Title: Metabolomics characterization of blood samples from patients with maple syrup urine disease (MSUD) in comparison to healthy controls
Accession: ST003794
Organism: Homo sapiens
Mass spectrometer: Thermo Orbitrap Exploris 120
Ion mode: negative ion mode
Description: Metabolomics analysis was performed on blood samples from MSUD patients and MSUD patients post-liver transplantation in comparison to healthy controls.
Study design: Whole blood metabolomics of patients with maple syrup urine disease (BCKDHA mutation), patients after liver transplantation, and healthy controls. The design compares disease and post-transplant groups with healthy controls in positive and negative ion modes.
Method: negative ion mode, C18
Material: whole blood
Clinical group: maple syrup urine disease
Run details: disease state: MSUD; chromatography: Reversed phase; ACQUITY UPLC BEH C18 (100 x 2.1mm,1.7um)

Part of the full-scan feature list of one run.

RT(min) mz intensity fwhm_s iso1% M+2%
1.84 280.6221 8.9e4 2 - -
1.84 229.9425 8.3e4 9 - -
1.84 395.2440 7.8e4 7 - -
1.84 194.9869 6.2e4 2 - -
1.84 467.1381 6.2e4 4 - -
1.85 255.6307 4.4e5 2 30 -
1.85 367.2126 3.0e5 5 30 -
1.85 248.9023 2.9e5 2 - -
1.85 327.2178 2.1e5 8 - -
1.85 512.2689 1.1e5 2 35 -
1.85 924.4751 8.3e4 2 76 -
1.85 209.1547 6.2e4 3 - -
1.85 461.0659 6.0e4 1 - -
1.85 177.9682 3.4e5 25 - -
1.85 213.1496 1.6e5 10 - -
1.85 491.1382 1.5e5 2 27 -
1.85 268.9830 1.2e5 2 - -
1.85 312.9729 8.2e4 2 - -
1.85 515.1592 6.4e4 4 - -
1.86 220.9414 1.1e5 2 - -
1.86 222.9385 8.8e4 1 - -
1.86 260.0454 4.7e4 11 - -
1.86 367.1585 7.2e5 2 21 -
1.86 343.2126 8.7e4 4 - -
1.86 448.3071 6.2e4 2 - -
1.86 465.2495 4.7e4 2 - -
1.87 187.1340 2.5e5 2 - -
1.87 493.1537 1.3e5 3 - -
1.87 566.2739 6.8e4 8 - -
1.87 421.2232 6.6e4 3 - -
1.87 592.2529 5.4e4 8 - -
1.87 98.9392 3.8e5 4 - -
1.87 353.2334 2.6e5 7 21 -
1.87 271.1916 1.8e5 2 - -
1.87 271.1089 1.2e5 2 - -
1.87 397.2056 1.2e5 2 - -
1.87 206.9408 9.6e4 19 - -
1.87 181.1234 6.9e4 1 - -
1.87 266.8887 6.5e4 2 - -
1.87 264.8909 6.2e4 2 - -
1.87 343.1300 6.2e4 6 - -
1.87 173.9548 4.8e5 2 - -
1.87 267.1238 4.0e5 2 18 -
1.87 165.0557 8.9e4 3 - -
1.87 427.2338 6.5e4 8 - -
1.88 234.0643 1.4e5 4 27 -
1.88 239.0673 1.3e5 3 - -
1.88 505.2080 6.8e4 1 - -
1.88 295.1552 6.1e4 7 - -
1.88 262.0381 2.3e5 15 - -
1.88 143.1078 9.3e4 2 - -
1.88 131.9474 7.3e4 2 - -
1.88 251.0959 7.0e4 2 - -
1.88 306.0452 5.7e4 10 - -
1.88 581.2406 5.1e4 5 - -
1.88 375.2178 5.1e4 6 - -
1.89 362.9697 3.9e5 2 - -
1.89 98.9392 3.8e5 1 - -
1.89 318.9799 3.0e5 2 - -
1.89 202.9477 1.1e5 18 - -
1.89 229.1809 1.0e5 2 - -
1.89 260.8607 7.9e4 13 - -
1.89 325.2021 6.4e4 8 - -
1.89 597.2358 4.8e4 4 - -
1.89 371.1897 9.2e4 4 - -
1.89 469.1362 8.3e4 3 - -
1.89 349.2020 7.2e4 8 - -
1.89 283.1094 6.6e4 5 - -
1.89 224.1656 5.0e4 1 - -
1.90 369.1741 7.3e5 3 25 -
1.90 287.1501 6.6e4 5 - -
1.90 221.1547 5.2e4 2 - -
1.90 269.1759 4.9e4 12 - -
1.90 309.1708 6.2e4 4 - -
1.90 397.2595 5.5e4 6 - -
1.90 236.1054 5.4e4 3 - -
1.91 167.1077 1.6e5 3 - -
1.91 548.2631 1.1e5 9 - -
1.91 283.1915 9.4e4 6 - -
1.91 394.9760 8.8e4 2 - -
1.91 541.2050 7.3e4 4 - -
1.91 267.1602 5.8e4 10 - -
1.91 241.0722 7.3e5 3 23 -
1.91 483.1518 3.6e5 3 22 12
1.91 505.1335 5.6e4 2 - -
1.91 270.8620 5.4e4 15 - -
1.91 145.9236 5.3e4 9 - -
1.91 286.2026 5.1e4 4 - -
1.91 117.0206 4.7e4 7 - -
1.91 164.0717 2.4e5 3 - -
1.91 242.0701 7.8e4 4 - -
1.92 173.9548 4.8e5 2 - -
1.92 351.2177 4.6e5 8 21 -
1.92 98.9392 4.5e5 2 - -
1.92 227.1653 2.1e5 4 17 -
1.92 385.1324 1.5e5 2 - -
1.92 680.0356 1.2e5 2 - -
1.92 247.0721 1.2e5 3 - -
1.92 417.1556 1.2e5 5 26 -
1.92 233.0431 1.0e5 21 - -
1.92 495.1517 8.7e4 3 - -
1.92 463.1611 5.3e4 2 - -
1.92 412.9666 7.1e5 2 - -
1.92 368.9766 4.4e5 2 - -
1.92 307.1890 1.4e5 2 - -
1.92 478.1986 1.3e5 2 - -
1.92 188.9668 1.2e5 13 - -
1.92 284.2232 9.5e4 2 - -
1.92 673.1866 8.9e4 3 66 -
1.92 249.1496 8.8e4 4 - -
1.92 496.9379 7.2e4 12 - -
1.92 209.1183 6.1e4 16 - -
1.92 355.2490 5.8e4 8 - -
1.92 451.1432 5.6e4 4 - -
1.92 287.1865 5.0e4 8 - -
1.92 518.9912 5.0e4 2 - -
1.92 305.0488 4.9e4 12 - -
1.93 198.8644 5.0e5 7 - -
1.93 239.1289 2.6e5 2 - -
1.93 540.9447 1.7e5 10 41 -
1.93 217.8539 1.3e5 14 - -
1.93 477.1768 9.9e4 3 - -
1.93 295.1915 8.7e4 8 - -
1.93 159.9426 8.0e4 31 - -
1.93 369.0509 6.6e4 1 - -
1.93 243.9581 6.3e4 12 - -
1.93 159.9192 6.3e4 19 - -
1.93 404.1226 5.6e4 2 - -
1.93 191.0711 5.3e4 15 - -
1.93 529.2058 4.8e4 1 - -
1.93 507.2237 6.2e5 2 31 -
1.93 216.8538 5.6e5 15 - -
1.93 641.0908 9.5e4 7 - -
1.93 122.0234 6.5e4 29 - -
1.93 225.1496 5.7e4 8 - -
1.93 203.8574 5.2e4 12 - -
1.94 555.2206 5.4e5 4 39 -
1.94 218.9581 5.0e5 17 - -
1.94 98.9392 4.9e5 2 - -
1.94 243.1965 3.9e5 2 - -
1.94 519.1493 2.8e5 4 26 -
1.94 263.0344 1.4e5 14 - -
1.94 535.1233 8.0e4 4 - -
1.94 199.8511 5.1e4 10 - -
1.94 447.1345 5.9e5 2 - -
1.94 249.0779 4.1e5 3 27 -
1.94 202.8570 2.6e5 14 - -
1.94 169.1234 1.2e5 4 - -
1.94 193.0870 9.1e4 4 - -
1.94 333.2073 8.2e4 7 - -
1.94 350.9401 6.6e4 10 - -
1.94 547.0599 5.5e4 2 - -
1.95 162.9339 3.0e5 5 - -
1.95 175.9512 2.4e5 18 - -
1.95 512.9519 2.2e5 10 - -
1.95 286.8341 7.8e4 9 - -
1.95 214.8593 7.5e4 11 - -
1.95 449.1499 6.6e4 4 - -
1.95 481.2808 5.8e4 4 - -
1.95 259.8644 5.4e4 7 - -
1.95 320.0608 4.9e4 10 - -
1.95 745.2247 4.8e4 6 - -
1.95 655.1459 4.6e4 3 - -
1.95 173.9548 5.1e5 10 - -
1.95 445.1870 2.6e5 3 26 -
1.95 277.1810 1.9e5 2 - -
1.95 509.9596 8.5e4 9 - -
1.95 290.0695 6.5e4 7 - -
1.95 144.9406 5.3e4 21 - -
1.95 614.1063 4.8e4 3 - -
1.96 157.1234 5.9e5 3 12 -
1.96 223.0284 3.4e5 3 - -
1.96 151.0227 1.7e5 25 - -
1.96 240.0593 1.5e5 2 - -
1.96 224.0279 8.8e4 2 - -
1.96 377.2335 6.2e4 9 - -
1.96 285.8778 5.4e4 12 - -
1.96 144.9235 3.5e5 18 - -
1.96 99.9258 1.8e5 7 - -
1.96 135.8948 1.2e5 10 - -
1.96 277.0501 1.1e5 12 - -
1.96 538.9488 9.1e4 9 - -
1.96 539.9487 8.1e4 11 - -
1.96 244.9545 7.9e4 10 - -
1.96 418.9736 7.2e4 2 - -
1.96 431.1714 6.6e4 2 - -
1.96 199.8646 6.4e4 13 - -
1.96 234.8200 6.2e4 3 - -
1.96 114.9363 6.1e4 7 - -
1.96 274.8765 4.6e4 8 - -
1.96 198.8644 4.7e5 6 - -
1.96 136.8917 3.2e5 15 - -
1.96 276.0538 1.5e5 14 - -
1.96 462.9634 1.2e5 3 - -
1.96 172.9567 1.2e5 19 - -
1.96 275.0574 9.8e4 9 - -
1.96 216.0384 5.8e4 12 - -
1.97 231.8696 6.2e5 14 7 -
1.97 508.9590 3.4e5 10 - -
1.97 217.9617 2.6e5 17 - -
1.97 511.1831 2.0e5 4 40 -
1.97 223.1340 1.8e5 3 - -
1.97 261.0418 1.3e5 14 - -
1.97 102.9379 9.2e4 10 - -
1.97 498.9304 7.3e4 3 - -
1.97 461.1819 7.1e4 4 - -
1.97 313.8531 6.2e4 11 - -
1.97 219.9582 6.0e4 17 - -
1.97 132.9002 5.4e4 12 - -
1.97 229.8751 5.0e4 6 - -
1.97 157.9010 4.7e4 5 - -
1.97 255.0879 4.3e5 4 28 -
1.97 299.2228 1.1e5 4 - -
1.97 327.1351 6.3e4 4 - -
1.97 243.9167 5.6e4 12 - -
1.97 310.2105 5.0e4 4 - -
1.98 215.1653 2.1e5 2 - -
1.98 321.9487 1.7e5 12 - -
1.98 162.9138 1.4e5 16 - -
1.98 309.2072 1.3e5 10 - -
1.98 355.2298 1.0e5 5 - -
1.98 318.9543 9.1e4 11 - -
1.98 569.2366 7.0e4 2 - -
1.98 513.9529 5.9e4 9 - -
1.98 253.1809 5.8e4 6 - -
1.98 388.9093 5.2e4 15 - -
1.98 171.0299 4.7e4 7 - -
1.98 98.9392 4.6e5 2 - -
1.98 300.8516 1.1e5 14 - -
1.98 321.2073 5.1e4 6 - -
1.98 239.1653 4.8e4 6 - -
1.99 228.8750 2.9e5 13 - -
1.99 448.3071 2.1e5 5 - -
1.99 191.1078 8.3e4 8 - -
1.99 295.1089 8.2e4 6 - -
1.99 416.9759 5.0e4 5 - -
1.99 117.9191 4.9e4 17 - -
1.99 505.1335 4.8e4 2 - -
1.99 211.1340 7.4e5 3 - -
1.99 320.9488 7.2e5 12 - -
1.99 441.9976 3.8e5 13 - -
1.99 257.2123 1.3e5 4 26 -
1.99 279.1966 9.7e4 8 - -
1.99 420.8741 7.6e4 10 - -
1.99 195.1390 7.5e4 4 - -
1.99 327.1813 5.0e4 3 - -
2.00 335.2230 4.6e5 7 23 -
2.00 284.8777 1.7e5 14 - -
2.00 258.8643 1.5e5 13 - -
2.00 277.1446 1.3e5 4 - -
2.00 379.2491 8.5e4 8 - -
2.00 255.1602 6.9e4 16 - -
2.00 142.9442 5.8e4 14 - -
2.00 68.0016 5.2e4 19 - -
2.00 232.9738 5.1e4 14 - -
2.00 309.1345 1.9e5 5 - -
2.00 99.9258 1.6e5 3 - -
2.00 232.8675 1.6e5 11 - -
2.00 150.0263 8.3e4 21 - -
2.00 312.8553 7.8e4 6 - -
2.00 222.8408 7.2e4 14 - -
2.00 251.1653 7.0e4 3 - -
2.00 323.2229 6.0e4 7 - -
2.00 291.0659 5.1e4 7 - -
2.00 98.9392 5.3e5 3 - -
2.00 534.9844 1.0e5 2 - -
2.00 212.1373 9.4e4 2 - -
2.00 302.9633 8.0e4 16 - -
2.00 343.1761 5.7e4 4 - -
2.00 291.1602 5.1e4 6 - -
2.00 193.9399 4.6e4 9 - -
2.01 162.9339 2.1e5 7 - -
2.01 207.1390 1.2e5 2 - -
2.01 218.8772 7.9e4 4 - -
2.01 475.1993 7.1e4 16 - -
2.01 397.2233 6.0e4 3 - -
2.01 506.9895 5.9e4 2 - -
2.01 634.9093 5.3e4 1 - -
2.01 216.9219 4.7e4 11 - -
2.01 232.0467 1.3e5 23 - -
2.01 453.3223 1.1e5 4 - -
2.02 128.9497 4.7e5 24 - -
2.02 102.9320 3.4e5 23 - -
2.02 257.1759 1.3e5 3 - -
2.02 262.0957 1.1e5 3 - -
2.02 489.2136 9.9e4 6 - -
2.02 442.9980 9.1e4 13 - -
2.02 525.1989 7.1e4 4 - -
2.02 532.2683 6.3e4 9 - -
2.02 183.1391 5.3e4 4 - -
2.02 339.1197 4.7e4 2 - -
2.02 156.9447 2.1e5 25 - -
2.02 255.1966 1.7e5 9 - -
2.02 337.2387 1.5e5 6 - -
2.02 303.9612 8.3e4 10 - -
2.02 262.8957 7.7e4 13 - -
2.02 132.9234 7.3e4 9 - -
2.02 297.2072 6.4e4 5 - -
2.02 351.1197 6.3e4 4 - -
2.03 431.1842 7.2e5 3 21 -
2.03 448.1744 3.1e5 4 - -
2.03 517.1302 3.1e5 2 27 -
2.03 132.9426 2.8e5 24 - -
2.03 194.0823 2.7e5 3 - -
2.03 171.1391 2.5e5 6 - -
2.03 251.1323 2.3e5 2 - -
2.03 430.8709 1.5e5 4 - -
2.03 557.1290 9.3e4 4 - -
2.03 432.8678 8.1e4 2 - -
2.03 325.1196 7.5e4 4 - -
2.03 177.0555 6.4e4 14 - -
2.03 316.9077 5.5e4 3 - -
2.03 428.8738 2.1e5 3 - -
2.03 295.1374 1.1e5 5 - -
2.03 471.1961 9.6e4 2 - -
2.03 421.1553 9.3e4 3 - -
2.03 253.1446 7.0e4 4 - -
2.03 307.1892 6.0e4 3 - -
2.03 490.8921 5.7e4 3 - -
2.03 361.2385 5.4e4 6 - -
2.03 520.1996 5.2e4 4 - -
2.03 149.0343 5.1e4 22 - -
2.03 440.0032 5.0e4 12 - -
2.04 215.9218 3.6e5 16 - -
2.04 513.1224 2.6e5 4 - -
2.04 426.8768 1.1e5 2 - -
2.04 457.2044 6.1e4 4 - -
2.04 226.1278 5.6e4 86 - -
2.04 114.9493 1.5e5 19 - -
2.04 113.9263 9.0e4 22 - -
2.04 488.8949 8.5e4 4 - -
2.04 476.2269 6.3e4 6 - -
2.04 318.9048 4.5e4 3 - -
2.05 201.8590 6.5e5 4 - -
2.05 359.2419 5.3e5 3 19 -
2.05 190.8593 5.0e5 8 - -
2.05 371.1532 3.5e5 2 16 -
2.05 413.1971 2.9e5 4 27 -
2.05 358.2454 2.6e5 3 15 38
2.05 315.2541 2.0e5 4 25 -
2.05 283.1374 1.1e5 4 - -
2.05 461.2089 9.7e4 4 - -
2.05 251.9930 8.0e4 12 - -
2.05 453.1389 7.0e4 4 - -
2.05 289.9455 6.0e4 12 - -
2.05 192.8563 3.9e5 8 - -
2.05 314.2382 2.2e5 2 26 109
2.05 449.1736 1.7e5 6 30 39
2.05 241.1810 1.5e5 10 - -
2.05 103.0245 1.5e5 31 - -
2.05 414.9786 1.0e5 14 - -
2.05 339.2153 7.5e4 3 - -
2.05 231.8957 5.6e4 10 - -
2.05 398.2576 5.4e4 2 - -
2.05 227.0741 4.8e4 5 - -
2.05 583.2564 2.5e5 3 41 -
2.05 185.9112 1.8e5 14 - -
2.05 225.1496 1.3e5 3 - -
2.05 514.1252 8.4e4 4 - -
2.05 476.1925 7.1e4 5 - -
2.05 514.2588 7.1e4 1 - -
2.06 460.2060 5.0e5 6 - -
2.06 313.0786 4.6e5 3 - -
2.06 293.1395 2.7e5 3 20 -
2.06 116.9209 1.6e5 25 - -
2.06 91.0221 7.5e4 3 - -
2.06 158.0122 5.5e4 6 - -
2.06 297.0473 5.4e4 4 - -
2.06 98.9392 5.2e5 10 - -
2.06 156.9909 1.7e5 15 - -
2.06 314.0778 1.2e5 2 - -
2.06 267.1966 7.0e4 11 - -
2.06 322.9474 6.1e4 11 - -
2.06 325.2385 5.2e4 6 - -
2.06 157.0870 5.1e4 4 - -
2.07 317.2123 2.4e5 4 - -
2.07 830.5918 6.4e4 18 - -
2.07 761.5815 2.3e5 11 - -
2.07 339.2348 1.4e5 4 - -
2.07 123.9021 5.3e4 3 - -
2.08 401.3022 2.1e5 2 22 -
2.08 197.1547 1.7e5 4 - -
2.08 449.1506 8.9e4 2 - -
2.08 365.1403 8.6e4 4 - -
2.08 387.2866 7.1e4 2 - -
2.08 451.0866 7.0e4 3 - -
2.08 300.1522 5.6e4 4 - -
2.08 211.9292 4.6e4 4 - -
2.08 192.8563 4.8e5 8 - -
2.08 382.1306 1.7e5 4 - -
2.08 463.1661 1.6e5 2 - -
2.08 365.0732 1.5e5 2 - -
2.08 645.1573 1.1e5 2 - -
2.08 220.8730 9.1e4 7 - -
2.08 194.8534 9.0e4 11 - -
2.08 327.2542 6.2e4 7 - -
2.08 85.0295 5.2e4 18 - -
2.09 345.2434 1.3e5 7 - -
2.09 343.2278 1.2e5 6 34 -
2.09 677.1624 1.1e5 2 54 -
